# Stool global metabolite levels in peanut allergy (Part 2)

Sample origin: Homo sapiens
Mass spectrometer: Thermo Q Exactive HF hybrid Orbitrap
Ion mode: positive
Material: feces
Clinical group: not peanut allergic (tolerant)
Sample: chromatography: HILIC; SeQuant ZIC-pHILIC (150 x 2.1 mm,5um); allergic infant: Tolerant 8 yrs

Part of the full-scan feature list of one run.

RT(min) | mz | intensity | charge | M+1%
4.95 | 120.066 | 3.8e5 | - | -
4.95 | 134.081 | 2.8e5 | - | -
4.95 | 161.092 | 2.5e5 | - | -
4.95 | 151.097 | 2.3e5 | - | -
4.95 | 250.127 | 1.8e5 | - | -
4.95 | 204.123 | 1.8e5 | - | -
4.95 | 154.050 | 1.7e5 | - | -
4.95 | 269.112 | 1.6e5 | - | -
4.95 | 163.059 | 1.5e5 | - | -
4.95 | 137.071 | 1.5e5 | - | -
4.95 | 148.097 | 1.4e5 | - | -
4.95 | 362.230 | 1.3e5 | - | -
4.95 | 240.135 | 1.2e5 | - | -
4.98 | 218.103 | 3.2e5 | - | -
4.98 | 163.133 | 1.9e5 | - | -
4.98 | 174.124 | 1.9e5 | - | -
4.98 | 227.122 | 1.4e5 | - | -
5.00 | 112.087 | 6.6e5 | - | -
5.00 | 197.092 | 4.4e5 | - | -
5.00 | 211.108 | 3.9e5 | - | -
5.00 | 145.097 | 2.4e5 | - | -
5.00 | 141.066 | 2.3e5 | - | -
5.00 | 210.134 | 2.1e5 | - | -
5.00 | 269.176 | 1.8e5 | - | -
5.00 | 224.091 | 1.6e5 | - | -
5.00 | 170.067 | 1.5e5 | - | -
5.00 | 101.060 | 1.5e5 | - | -
5.00 | 177.066 | 1.2e5 | - | -
5.02 | 180.066 | 3.9e5 | - | -
5.02 | 203.183 | 3.9e5 | - | -
5.02 | 274.175 | 2.9e5 | - | -
5.02 | 226.108 | 2.6e5 | - | -
5.02 | 196.118 | 1.9e5 | - | -
5.02 | 120.066 | 1.9e5 | - | -
5.02 | 136.087 | 1.8e5 | - | -
5.02 | 224.128 | 1.7e5 | - | -
5.02 | 166.087 | 1.6e5 | - | -
5.02 | 124.076 | 1.4e5 | - | -
5.02 | 282.152 | 1.4e5 | - | -
5.02 | 162.112 | 1.3e5 | - | -
5.02 | 150.059 | 1.3e5 | - | -
5.02 | 265.118 | 1.2e5 | - | -
5.02 | 218.048 | 1.2e5 | - | -
5.04 | 225.122 | 4.2e5 | - | -
5.04 | 214.119 | 3.7e5 | - | -
5.04 | 258.146 | 3.4e5 | - | -
5.04 | 86.097 | 2.3e5 | - | -
5.04 | 227.122 | 2.3e5 | - | -
5.04 | 152.129 | 2.0e5 | - | -
5.04 | 246.169 | 1.8e5 | - | -
5.04 | 187.083 | 1.6e5 | - | -
5.04 | 263.101 | 1.5e5 | - | -
5.04 | 152.071 | 1.5e5 | - | -
5.04 | 218.049 | 1.4e5 | - | -
5.04 | 139.018 | 1.1e5 | - | -
5.06 | 116.048 | 4.4e5 | - | -
5.06 | 157.061 | 4.3e5 | - | -
5.06 | 225.124 | 4.2e5 | - | -
5.06 | 132.102 | 3.8e5 | - | -
5.06 | 180.066 | 3.5e5 | - | -
5.06 | 274.177 | 2.4e5 | - | -
5.06 | 214.108 | 2.4e5 | - | -
5.06 | 193.123 | 2.2e5 | - | -
5.06 | 201.124 | 1.7e5 | - | -
5.06 | 149.071 | 1.7e5 | - | -
5.06 | 223.109 | 1.5e5 | - | -
5.06 | 304.213 | 1.2e5 | - | -
5.06 | 382.199 | 1.1e5 | - | -
5.06 | 319.127 | 1.1e5 | - | -
5.09 | 304.188 | 5.0e5 | - | -
5.09 | 196.097 | 2.7e5 | - | -
5.09 | 168.066 | 2.4e5 | - | -
5.09 | 176.074 | 2.3e5 | - | -
5.09 | 138.055 | 1.7e5 | - | -
5.09 | 90.056 | 1.5e5 | - | -
5.09 | 210.077 | 1.4e5 | - | -
5.09 | 182.031 | 1.2e5 | - | -
5.09 | 153.055 | 1.2e5 | - | -
5.09 | 206.102 | 1.2e5 | - | -
5.11 | 211.108 | 4.1e5 | - | -
5.11 | 134.082 | 3.6e5 | - | -
5.11 | 258.144 | 2.8e5 | - | -
5.11 | 183.077 | 2.7e5 | - | -
5.11 | 254.103 | 2.6e5 | - | -
5.11 | 211.133 | 1.7e5 | - | -
5.11 | 216.102 | 1.7e5 | - | -
5.11 | 300.190 | 1.5e5 | - | -
5.11 | 354.284 | 1.3e5 | - | -
5.11 | 196.119 | 1.3e5 | - | -
5.11 | 285.143 | 1.2e5 | - | -
5.11 | 244.070 | 1.1e5 | - | -
5.13 | 197.092 | 2.8e5 | - | -
5.13 | 217.119 | 2.2e5 | - | -
5.13 | 198.087 | 1.9e5 | - | -
5.13 | 188.038 | 1.9e5 | - | -
5.13 | 284.112 | 1.6e5 | - | -
5.13 | 400.359 | 1.3e5 | - | -
5.13 | 251.104 | 1.2e5 | - | -
5.13 | 272.111 | 1.1e5 | - | -
5.15 | 283.109 | 4.5e5 | - | -
5.15 | 267.135 | 3.5e5 | - | -
5.15 | 223.108 | 2.2e5 | - | -
5.15 | 229.144 | 1.7e5 | - | -
5.15 | 300.193 | 1.6e5 | - | -
5.15 | 116.116 | 1.4e5 | - | -
5.15 | 310.150 | 1.1e5 | - | -
5.18 | 182.082 | 2.6e5 | - | -
5.18 | 125.071 | 2.4e5 | - | -
5.18 | 227.102 | 2.3e5 | - | -
5.18 | 219.135 | 1.8e5 | - | -
5.18 | 174.124 | 1.6e5 | - | -
5.18 | 192.070 | 1.5e5 | - | -
5.18 | 116.026 | 1.4e5 | - | -
5.18 | 257.114 | 1.3e5 | - | -
5.18 | 236.184 | 1.2e5 | - | -
5.20 | 352.184 | 1.7e5 | - | -
5.20 | 186.113 | 1.5e5 | - | -
5.20 | 279.135 | 1.4e5 | - | -
5.20 | 182.093 | 1.3e5 | - | -
5.22 | 115.774 | 1.9e5 | - | -
5.22 | 208.060 | 1.6e5 | - | -
5.22 | 288.143 | 1.2e5 | - | -
5.24 | 238.118 | 4.4e5 | 1 | 9
5.24 | 232.136 | 3.8e5 | - | -
5.24 | 86.097 | 2.7e5 | - | -
5.24 | 235.120 | 2.7e5 | - | -
5.24 | 222.077 | 2.6e5 | - | -
5.24 | 140.071 | 2.5e5 | - | -
5.24 | 125.071 | 2.5e5 | - | -
5.24 | 263.138 | 2.1e5 | - | -
5.24 | 246.171 | 1.8e5 | - | -
5.24 | 116.369 | 1.7e5 | - | -
5.24 | 176.075 | 1.7e5 | - | -
5.24 | 470.231 | 1.6e5 | - | -
5.24 | 209.092 | 1.6e5 | - | -
5.24 | 81.053 | 1.5e5 | - | -
5.24 | 210.087 | 1.2e5 | - | -
5.24 | 234.078 | 1.2e5 | - | -
5.24 | 303.144 | 1.2e5 | - | -
5.26 | 156.066 | 5.6e5 | - | -
5.26 | 198.076 | 3.9e5 | - | -
5.26 | 283.106 | 3.8e5 | - | -
5.26 | 267.133 | 3.6e5 | - | -
5.26 | 143.082 | 3.6e5 | - | -
5.26 | 117.068 | 2.9e5 | - | -
5.26 | 138.053 | 2.3e5 | - | -
5.26 | 263.140 | 2.1e5 | - | -
5.26 | 116.084 | 2.0e5 | - | -
5.26 | 230.159 | 1.8e5 | - | -
5.26 | 219.133 | 1.6e5 | - | -
5.26 | 301.141 | 1.6e5 | - | -
5.26 | 263.104 | 1.4e5 | - | -
5.26 | 270.180 | 1.3e5 | - | -
5.26 | 207.101 | 1.3e5 | - | -
5.26 | 70.066 | 1.2e5 | - | -
5.26 | 157.134 | 1.1e5 | - | -
5.28 | 304.185 | 4.5e5 | - | -
5.28 | 183.077 | 2.7e5 | - | -
5.28 | 318.201 | 2.5e5 | 1 | 14
5.28 | 163.133 | 1.7e5 | - | -
5.28 | 234.135 | 1.5e5 | - | -
5.28 | 282.120 | 1.5e5 | - | -
5.28 | 213.124 | 1.4e5 | - | -
5.28 | 303.146 | 1.3e5 | - | -
5.28 | 241.154 | 1.2e5 | - | -
5.30 | 196.097 | 7.3e5 | - | -
5.30 | 130.087 | 2.4e5 | - | -
5.30 | 239.101 | 2.3e5 | - | -
5.30 | 116.058 | 2.2e5 | - | -
5.30 | 282.117 | 1.5e5 | - | -
5.32 | 234.133 | 1.8e5 | - | -
5.32 | 204.123 | 1.8e5 | - | -
5.32 | 334.195 | 1.7e5 | - | -
5.32 | 301.138 | 1.6e5 | - | -
5.32 | 470.226 | 1.5e5 | - | -
5.32 | 241.155 | 1.5e5 | - | -
5.32 | 138.055 | 1.5e5 | - | -
5.32 | 258.107 | 1.4e5 | - | -
5.32 | 220.109 | 1.4e5 | - | -
5.32 | 354.286 | 1.2e5 | - | -
5.34 | 170.093 | 6.3e5 | - | -
5.34 | 255.132 | 3.0e5 | - | -
5.34 | 199.083 | 2.4e5 | - | -
5.34 | 166.073 | 2.0e5 | - | -
5.34 | 214.119 | 2.0e5 | - | -
5.34 | 230.158 | 1.9e5 | - | -
5.34 | 206.085 | 1.8e5 | - | -
5.34 | 139.051 | 1.8e5 | - | -
5.34 | 294.143 | 1.7e5 | - | -
5.34 | 146.981 | 1.6e5 | - | -
5.34 | 352.188 | 1.5e5 | - | -
5.34 | 276.133 | 1.3e5 | - | -
5.34 | 210.088 | 1.3e5 | - | -
5.36 | 116.048 | 5.1e5 | - | -
5.36 | 252.108 | 4.7e5 | - | -
5.36 | 239.103 | 2.3e5 | - | -
5.36 | 244.117 | 1.7e5 | - | -
5.36 | 209.092 | 1.6e5 | - | -
5.36 | 207.102 | 1.4e5 | - | -
5.38 | 124.064 | 5.1e5 | - | -
5.38 | 143.082 | 4.7e5 | - | -
5.38 | 252.110 | 4.4e5 | - | -
5.38 | 211.108 | 4.0e5 | - | -
5.38 | 148.097 | 3.5e5 | - | -
5.38 | 229.117 | 2.8e5 | - | -
5.38 | 143.101 | 1.3e5 | - | -
5.38 | 227.075 | 1.3e5 | - | -
5.38 | 324.153 | 1.1e5 | - | -
5.40 | 227.103 | 7.0e5 | - | -
5.40 | 230.102 | 5.3e5 | - | -
5.40 | 225.107 | 5.1e5 | - | -
5.40 | 234.152 | 5.0e5 | - | -
5.40 | 247.128 | 2.5e5 | - | -
5.40 | 217.119 | 2.4e5 | - | -
5.40 | 240.122 | 1.6e5 | - | -
5.40 | 353.179 | 1.2e5 | - | -
5.40 | 228.124 | 1.2e5 | - | -
5.42 | 132.102 | 4.2e5 | - | -
5.42 | 263.115 | 2.4e5 | - | -
5.42 | 248.148 | 1.8e5 | - | -
5.42 | 206.085 | 1.7e5 | - | -
5.42 | 181.072 | 1.7e5 | - | -
5.42 | 169.069 | 1.4e5 | - | -
5.42 | 241.119 | 1.4e5 | - | -
5.44 | 124.014 | 5.3e5 | - | -
5.44 | 334.199 | 1.3e5 | - | -
5.46 | 234.088 | 3.0e5 | - | -
5.46 | 208.061 | 1.9e5 | - | -
5.46 | 214.071 | 1.6e5 | - | -
5.46 | 125.037 | 1.6e5 | - | -
5.46 | 335.137 | 1.3e5 | - | -
5.48 | 242.112 | 6.1e5 | 1 | 12
5.48 | 238.119 | 4.6e5 | - | -
5.48 | 167.082 | 4.5e5 | - | -
5.48 | 198.077 | 3.4e5 | - | -
5.48 | 234.086 | 2.9e5 | - | -
5.48 | 140.071 | 2.6e5 | - | -
5.48 | 190.144 | 2.2e5 | - | -
5.48 | 166.073 | 2.1e5 | - | -
5.48 | 204.124 | 2.0e5 | - | -
5.48 | 218.139 | 1.2e5 | - | -
5.51 | 230.103 | 6.1e5 | - | -
5.51 | 192.069 | 4.5e5 | - | -
5.51 | 211.108 | 4.2e5 | 1 | 16
5.51 | 263.113 | 2.9e5 | - | -
5.51 | 255.133 | 2.8e5 | - | -
5.51 | 219.134 | 2.5e5 | - | -
5.51 | 184.097 | 2.3e5 | - | -
5.51 | 243.135 | 2.1e5 | - | -
5.51 | 125.037 | 2.0e5 | - | -
5.51 | 166.087 | 1.9e5 | - | -
5.51 | 214.108 | 1.7e5 | - | -
5.51 | 241.156 | 1.6e5 | - | -
5.51 | 240.124 | 1.5e5 | - | -
5.51 | 183.102 | 1.4e5 | - | -
5.51 | 189.087 | 1.3e5 | - | -
5.51 | 274.130 | 1.2e5 | - | -
5.51 | 241.089 | 1.2e5 | - | -
5.51 | 299.170 | 1.2e5 | - | -
5.53 | 242.114 | 5.7e5 | 1 | 13
5.53 | 193.069 | 3.1e5 | - | -
5.53 | 209.092 | 1.9e5 | - | -
5.53 | 213.087 | 1.5e5 | - | -
5.53 | 214.072 | 1.4e5 | - | -
5.53 | 340.196 | 1.2e5 | - | -
5.55 | 124.065 | 5.7e5 | - | -
5.55 | 330.099 | 3.0e5 | - | -
5.55 | 253.117 | 2.8e5 | - | -
5.55 | 331.199 | 2.6e5 | - | -
5.55 | 187.083 | 1.9e5 | - | -
5.55 | 213.099 | 1.6e5 | - | -
5.55 | 232.117 | 1.4e5 | - | -
5.55 | 228.097 | 1.2e5 | - | -
5.55 | 102.056 | 1.2e5 | - | -
5.55 | 327.099 | 1.1e5 | - | -
5.57 | 237.086 | 3.2e5 | 1 | 16
5.57 | 340.200 | 1.7e5 | - | -
5.57 | 300.143 | 1.5e5 | - | -
5.57 | 213.124 | 1.5e5 | - | -
5.57 | 242.103 | 1.4e5 | - | -
5.57 | 216.122 | 1.4e5 | - | -
5.57 | 206.081 | 1.3e5 | - | -
5.57 | 174.055 | 1.3e5 | - | -
5.57 | 210.077 | 1.2e5 | - | -
5.57 | 111.045 | 1.2e5 | - | -
5.57 | 200.103 | 1.1e5 | - | -
5.60 | 234.154 | 4.9e5 | - | -
5.60 | 150.055 | 3.8e5 | - | -
5.60 | 124.015 | 3.7e5 | - | -
5.60 | 165.066 | 3.6e5 | - | -
5.60 | 229.119 | 3.2e5 | - | -
5.60 | 331.196 | 3.2e5 | 1 | 18
5.60 | 217.119 | 2.7e5 | - | -
5.60 | 248.150 | 2.3e5 | - | -
5.60 | 194.081 | 2.0e5 | - | -
5.60 | 113.060 | 1.7e5 | - | -
5.60 | 335.133 | 1.4e5 | - | -
5.60 | 140.071 | 1.4e5 | - | -
5.60 | 214.048 | 1.3e5 | - | -
5.60 | 280.138 | 1.2e5 | - | -
5.60 | 183.102 | 1.1e5 | - | -
5.62 | 237.088 | 4.1e5 | 1 | 12
5.62 | 330.102 | 2.9e5 | 1 | 23
5.62 | 211.108 | 2.5e5 | - | -
5.62 | 247.130 | 2.2e5 | - | -
5.62 | 228.098 | 2.2e5 | - | -
5.62 | 152.034 | 1.8e5 | - | -
5.62 | 126.067 | 1.1e5 | - | -
5.65 | 135.102 | 6.2e5 | - | -
5.65 | 198.088 | 5.3e5 | - | -
5.65 | 221.096 | 5.2e5 | - | -
5.65 | 190.144 | 4.1e5 | - | -
5.65 | 154.062 | 3.9e5 | - | -
5.65 | 239.140 | 3.2e5 | - | -
5.65 | 224.092 | 2.8e5 | - | -
5.65 | 377.144 | 2.5e5 | 1 | 21
5.65 | 208.101 | 2.3e5 | - | -
5.65 | 377.147 | 2.2e5 | 1 | 23
5.65 | 210.113 | 1.9e5 | - | -
5.65 | 211.120 | 1.9e5 | - | -
5.65 | 152.128 | 1.8e5 | - | -
5.65 | 214.048 | 1.5e5 | - | -
5.65 | 225.086 | 1.4e5 | - | -
5.65 | 133.097 | 1.2e5 | - | -
5.67 | 279.136 | 2.7e5 | - | -
5.67 | 238.108 | 2.4e5 | - | -
5.67 | 118.087 | 2.3e5 | - | -
5.67 | 175.108 | 1.9e5 | - | -
5.67 | 133.098 | 1.8e5 | - | -
5.67 | 224.060 | 1.8e5 | - | -
5.67 | 300.146 | 1.8e5 | - | -
5.67 | 125.071 | 1.2e5 | - | -
5.69 | 206.103 | 3.2e5 | - | -
5.69 | 216.124 | 1.4e5 | - | -
5.71 | 132.102 | 2.2e5 | - | -
5.71 | 189.095 | 1.3e5 | - | -
5.75 | 127.051 | 3.3e5 | 1 | 11
5.75 | 238.072 | 2.7e5 | - | -
5.75 | 152.035 | 2.7e5 | - | -
5.75 | 308.135 | 2.4e5 | - | -
5.75 | 84.045 | 2.3e5 | - | -
5.75 | 208.101 | 1.8e5 | - | -
5.75 | 193.070 | 1.3e5 | - | -
5.75 | 111.045 | 1.3e5 | - | -
5.75 | 209.093 | 1.3e5 | - | -
5.77 | 187.108 | 2.4e5 | - | -
5.77 | 194.082 | 2.0e5 | - | -
5.77 | 256.117 | 1.8e5 | - | -
5.77 | 146.981 | 1.7e5 | - | -
5.77 | 75.056 | 1.6e5 | - | -
5.77 | 225.088 | 1.4e5 | - | -
5.77 | 150.092 | 1.2e5 | - | -
5.80 | 191.111 | 1.9e5 | - | -
5.80 | 244.119 | 1.8e5 | - | -
5.80 | 154.108 | 1.5e5 | - | -
5.80 | 211.109 | 1.3e5 | - | -
5.82 | 204.081 | 6.3e5 | - | -
5.82 | 224.092 | 3.4e5 | - | -
5.82 | 88.076 | 2.4e5 | - | -
5.82 | 287.068 | 2.1e5 | - | -
5.82 | 137.081 | 1.5e5 | - | -
5.82 | 178.090 | 1.4e5 | - | -
5.82 | 129.055 | 1.1e5 | - | -
5.84 | 131.071 | 5.7e5 | - | -
5.84 | 113.035 | 3.8e5 | - | -
5.84 | 308.132 | 2.3e5 | - | -
5.84 | 287.071 | 1.7e5 | - | -
5.84 | 152.129 | 1.5e5 | - | -
5.86 | 178.108 | 2.0e5 | - | -
5.86 | 241.117 | 1.8e5 | - | -
5.86 | 137.081 | 1.5e5 | - | -
5.88 | 116.048 | 2.6e5 | - | -
5.88 | 198.088 | 1.9e5 | - | -
5.88 | 270.146 | 1.9e5 | - | -
5.88 | 209.128 | 1.5e5 | - | -
5.88 | 203.140 | 1.4e5 | - | -
5.88 | 270.099 | 1.3e5 | - | -
5.88 | 311.101 | 1.2e5 | - | -
5.90 | 152.071 | 3.1e5 | - | -
5.90 | 295.167 | 3.0e5 | - | -
5.90 | 132.102 | 2.2e5 | - | -
5.90 | 98.061 | 1.9e5 | - | -
5.90 | 264.143 | 1.8e5 | - | -
5.90 | 187.061 | 1.4e5 | - | -
5.90 | 274.141 | 1.4e5 | - | -
5.90 | 150.078 | 1.3e5 | - | -
5.92 | 157.098 | 4.4e5 | - | -
5.92 | 197.067 | 2.6e5 | - | -
5.92 | 114.055 | 2.5e5 | - | -
5.92 | 238.070 | 2.4e5 | - | -
5.92 | 117.066 | 1.3e5 | - | -
5.95 | 167.057 | 7.1e5 | - | -
5.95 | 283.139 | 5.8e5 | - | -
5.95 | 126.055 | 2.7e5 | - | -
5.95 | 231.135 | 2.4e5 | - | -
5.95 | 170.093 | 2.3e5 | - | -
5.95 | 116.094 | 1.7e5 | - | -
5.95 | 184.061 | 1.7e5 | - | -
5.95 | 192.088 | 1.6e5 | - | -
5.95 | 218.102 | 1.4e5 | - | -
